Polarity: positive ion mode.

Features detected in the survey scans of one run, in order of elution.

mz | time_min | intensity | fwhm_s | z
316.054 | 2.02 | 2.7e4 | 1 | -
88.953 | 2.02 | 2.3e4 | 2 | -
318.877 | 2.02 | 1.2e4 | 2 | -
188.919 | 2.02 | 9.9e3 | 1 | -
231.908 | 2.02 | 9.0e3 | 23 | -
350.833 | 2.02 | 8.2e3 | 2 | -
77.039 | 2.02 | 7.1e3 | 2 | -
100.113 | 2.02 | 6.5e3 | 1 | -
491.825 | 2.02 | 6.2e3 | 2 | -
368.847 | 2.02 | 5.6e3 | 1 | -
428.001 | 2.02 | 4.7e3 | 2 | -
458.856 | 2.02 | 3.9e3 | 3 | -
185.022 | 2.02 | 1.7e4 | 136 | -
381.701 | 2.02 | 8.5e3 | 2 | 2
272.936 | 2.02 | 7.1e3 | 2 | -
398.205 | 2.02 | 4.0e3 | 2 | 2
403.716 | 2.03 | 4.2e3 | 2 | -
420.190 | 2.03 | 3.3e3 | 2 | 2
272.676 | 2.04 | 7.2e3 | 2 | -
332.191 | 2.04 | 4.1e3 | 2 | -
544.346 | 2.04 | 3.2e3 | 1 | -
202.014 | 2.04 | 8.0e3 | 115 | -
446.198 | 2.04 | 7.6e3 | 2 | 2
329.674 | 2.04 | 7.5e3 | 2 | 2
297.800 | 2.04 | 3.8e3 | 2 | -
438.212 | 2.04 | 3.1e3 | 2 | -
430.230 | 2.04 | 3.1e3 | 2 | -
257.975 | 2.05 | 1.4e4 | 5 | -
282.903 | 2.05 | 3.5e3 | 3 | -
472.241 | 2.06 | 7.0e3 | 2 | 1
272.933 | 2.06 | 6.9e3 | 3 | -
274.965 | 2.07 | 4.8e3 | 3 | -
139.018 | 2.07 | 1.6e4 | 170 | -
358.696 | 2.07 | 8.3e3 | 2 | 2
370.209 | 2.07 | 5.6e3 | 2 | 2
446.905 | 2.07 | 3.7e3 | 3 | 3
481.208 | 2.07 | 3.6e3 | 3 | 2
448.234 | 2.07 | 3.1e3 | 2 | 2
118.122 | 2.08 | 7.8e3 | 23 | -
236.073 | 2.08 | 5.6e3 | 7 | -
274.968 | 2.08 | 4.7e3 | 3 | -
295.127 | 2.08 | 4.2e3 | 3 | -
434.236 | 2.08 | 4.6e3 | 2 | 2
427.141 | 2.10 | 2.5e4 | 2 | 1
405.159 | 2.10 | 7.7e3 | 2 | 1
403.715 | 2.10 | 6.3e3 | 2 | 2
510.253 | 2.10 | 8.0e3 | 2 | 2
302.195 | 2.10 | 5.3e3 | 2 | 1
598.279 | 2.10 | 3.2e3 | 3 | -
331.135 | 2.11 | 3.3e3 | 2 | -
220.117 | 2.11 | 2.1e4 | 2 | -
195.123 | 2.11 | 1.2e4 | 2 | -
233.077 | 2.11 | 9.2e3 | 3 | -
201.131 | 2.11 | 5.3e3 | 2 | -
242.100 | 2.12 | 5.2e3 | 3 | -
272.936 | 2.12 | 7.0e3 | 3 | -
257.979 | 2.13 | 1.4e4 | 21 | -
220.023 | 2.14 | 7.2e3 | 21 | -
384.115 | 2.15 | 8.9e3 | 2 | 1
274.965 | 2.15 | 4.4e3 | 8 | -
327.160 | 2.15 | 4.4e3 | 2 | 2
347.849 | 2.16 | 8.2e3 | 2 | 3
521.269 | 2.16 | 6.5e3 | 2 | 2
406.200 | 2.16 | 5.5e3 | 2 | 2
409.144 | 2.16 | 3.9e3 | 2 | 2
461.251 | 2.16 | 3.7e3 | 2 | -
423.142 | 2.16 | 3.5e3 | 2 | 2
247.128 | 2.16 | 7.9e3 | 2 | -
501.142 | 2.16 | 4.7e3 | 2 | 2
258.130 | 2.17 | 3.9e3 | 23 | -
272.933 | 2.17 | 7.8e3 | 6 | -
267.169 | 2.17 | 5.3e3 | 2 | -
632.821 | 2.18 | 1.7e4 | 2 | -
506.258 | 2.18 | 1.5e4 | 2 | -
632.571 | 2.18 | 1.1e4 | 2 | 2
422.219 | 2.18 | 8.2e3 | 3 | 3
422.050 | 2.18 | 6.4e3 | 3 | 3
642.306 | 2.18 | 5.2e3 | 2 | -
145.001 | 2.18 | 4.1e3 | 16 | -
533.329 | 2.18 | 3.7e3 | 2 | -
642.056 | 2.18 | 3.6e3 | 2 | 2
333.212 | 2.18 | 3.3e3 | 2 | -
506.459 | 2.18 | 2.0e4 | 3 | -
506.659 | 2.18 | 1.5e4 | 3 | -
272.169 | 2.18 | 9.5e3 | 3 | 1
506.860 | 2.18 | 7.6e3 | 3 | -
633.321 | 2.18 | 5.9e3 | 3 | -
390.204 | 2.18 | 5.4e3 | 2 | 3
507.057 | 2.19 | 3.8e3 | 3 | -
442.277 | 2.19 | 3.6e3 | 2 | -
284.168 | 2.20 | 4.9e3 | 2 | -
284.416 | 2.20 | 3.1e3 | 2 | -
257.975 | 2.20 | 1.3e4 | 7 | -
384.556 | 2.20 | 6.6e3 | 2 | 3
386.703 | 2.22 | 7.7e3 | 2 | 2
236.073 | 2.22 | 5.3e3 | 2 | -
297.169 | 2.23 | 2.7e4 | 2 | 2
417.244 | 2.23 | 1.2e4 | 2 | 1
593.327 | 2.23 | 4.9e3 | 2 | -
446.262 | 2.23 | 3.8e3 | 2 | 1
517.260 | 2.23 | 2.1e4 | 2 | -
729.412 | 2.23 | 1.6e4 | 2 | 1
356.205 | 2.23 | 4.6e3 | 2 | 2
376.195 | 2.23 | 3.4e3 | 3 | 2
345.212 | 2.23 | 3.3e3 | 2 | 2
384.184 | 2.24 | 2.1e4 | 2 | 2
630.344 | 2.24 | 7.8e3 | 3 | -
256.459 | 2.24 | 6.3e3 | 3 | 3
430.701 | 2.24 | 3.4e3 | 2 | -
600.798 | 2.24 | 1.0e4 | 2 | -
600.548 | 2.24 | 8.2e3 | 2 | 2
485.355 | 2.24 | 4.4e3 | 2 | -
601.302 | 2.24 | 3.6e3 | 2 | -
621.761 | 2.25 | 1.8e4 | 2 | 2
610.768 | 2.25 | 7.4e3 | 2 | 2
405.511 | 2.25 | 5.1e3 | 2 | 3
664.248 | 2.25 | 4.9e3 | 2 | 2
613.773 | 2.25 | 4.3e3 | 2 | 2
607.757 | 2.25 | 4.0e3 | 2 | 2
661.239 | 2.25 | 3.9e3 | 2 | 2
618.750 | 2.25 | 3.8e3 | 2 | 2
588.785 | 2.26 | 1.5e4 | 2 | 2
420.259 | 2.26 | 7.9e3 | 2 | 1
599.772 | 2.26 | 4.2e3 | 2 | 2
236.073 | 2.26 | 4.7e3 | 8 | -
391.227 | 2.27 | 5.5e3 | 2 | 3
266.648 | 2.27 | 3.9e3 | 2 | -
136.062 | 2.27 | 9.2e3 | 5 | -
320.077 | 2.27 | 4.4e3 | 5 | -
270.191 | 2.27 | 3.8e3 | 3 | -
360.019 | 2.27 | 3.7e3 | 5 | -
476.756 | 2.28 | 2.2e4 | 2 | 2
318.176 | 2.28 | 1.5e4 | 2 | 3
272.933 | 2.28 | 8.3e3 | 2 | -
373.724 | 2.28 | 8.0e3 | 2 | 2
229.152 | 2.28 | 5.0e3 | 2 | -
495.732 | 2.28 | 4.9e3 | 3 | 2
309.697 | 2.28 | 3.3e3 | 2 | -
330.823 | 2.28 | 3.3e3 | 2 | 3
428.259 | 2.28 | 3.2e3 | 3 | 1
236.992 | 2.28 | 3.1e3 | 2 | -
419.885 | 2.29 | 5.1e3 | 2 | 3
241.999 | 2.29 | 3.2e3 | 8 | -
308.194 | 2.29 | 1.2e4 | 2 | 2
274.965 | 2.29 | 4.6e3 | 6 | -
359.658 | 2.29 | 3.7e3 | 3 | 2
543.950 | 2.29 | 3.4e3 | 2 | 3
340.684 | 2.30 | 9.1e3 | 3 | 2
446.262 | 2.30 | 4.4e3 | 4 | 1
239.149 | 2.30 | 1.4e4 | 2 | -
358.179 | 2.30 | 8.7e3 | 2 | 2
353.219 | 2.30 | 4.1e3 | 4 | -
201.109 | 2.30 | 3.9e3 | 2 | -
345.151 | 2.31 | 1.2e4 | 2 | -
230.141 | 2.31 | 6.0e3 | 3 | -
297.919 | 2.31 | 4.4e3 | 2 | -
396.889 | 2.31 | 4.0e3 | 2 | 3
408.733 | 2.31 | 3.4e3 | 2 | -
230.138 | 2.31 | 5.7e3 | 4 | -
592.507 | 2.31 | 3.1e3 | 3 | -
375.189 | 2.32 | 4.4e3 | 2 | -
186.036 | 2.32 | 3.4e3 | 119 | -
272.936 | 2.32 | 8.4e3 | 3 | -
401.250 | 2.32 | 6.5e3 | 3 | 3
423.261 | 2.33 | 3.4e3 | 2 | -
346.223 | 2.33 | 6.4e3 | 2 | -
434.569 | 2.33 | 3.9e3 | 2 | 3
348.175 | 2.33 | 3.8e3 | 3 | -
485.358 | 2.34 | 2.7e4 | 2 | 1
243.184 | 2.34 | 1.9e4 | 2 | 2
229.155 | 2.34 | 4.6e3 | 3 | -
430.726 | 2.34 | 3.2e3 | 2 | 2
170.060 | 2.34 | 1.9e4 | 2 | 1
289.049 | 2.34 | 1.8e4 | 2 | 1
159.091 | 2.34 | 1.4e4 | 2 | -
117.058 | 2.34 | 9.6e3 | 2 | -
130.065 | 2.34 | 8.1e3 | 2 | -
227.078 | 2.34 | 7.7e3 | 3 | -
306.040 | 2.34 | 7.4e3 | 2 | -
284.071 | 2.34 | 6.3e3 | 1 | -
302.081 | 2.34 | 5.1e3 | 2 | -
178.134 | 2.34 | 3.9e3 | 3 | -
132.081 | 2.35 | 1.0e4 | 2 | -
115.054 | 2.35 | 9.1e3 | 2 | -
227.081 | 2.35 | 8.2e3 | 3 | -
142.065 | 2.35 | 7.1e3 | 2 | -
373.002 | 2.35 | 7.1e3 | 2 | -
243.044 | 2.35 | 5.5e3 | 2 | -
622.325 | 2.35 | 3.4e3 | 3 | 2
160.077 | 2.35 | 3.2e3 | 2 | -
590.310 | 2.36 | 2.2e4 | 2 | 1
472.450 | 2.36 | 8.7e3 | 2 | -
590.813 | 2.36 | 7.3e3 | 2 | -
472.251 | 2.36 | 6.4e3 | 3 | -
599.799 | 2.36 | 4.7e3 | 3 | -
594.806 | 2.36 | 4.2e3 | 3 | 2
786.409 | 2.36 | 3.4e3 | 2 | 3
599.547 | 2.36 | 3.3e3 | 3 | 2
708.359 | 2.37 | 1.9e4 | 2 | 2
590.058 | 2.37 | 1.8e4 | 2 | 2
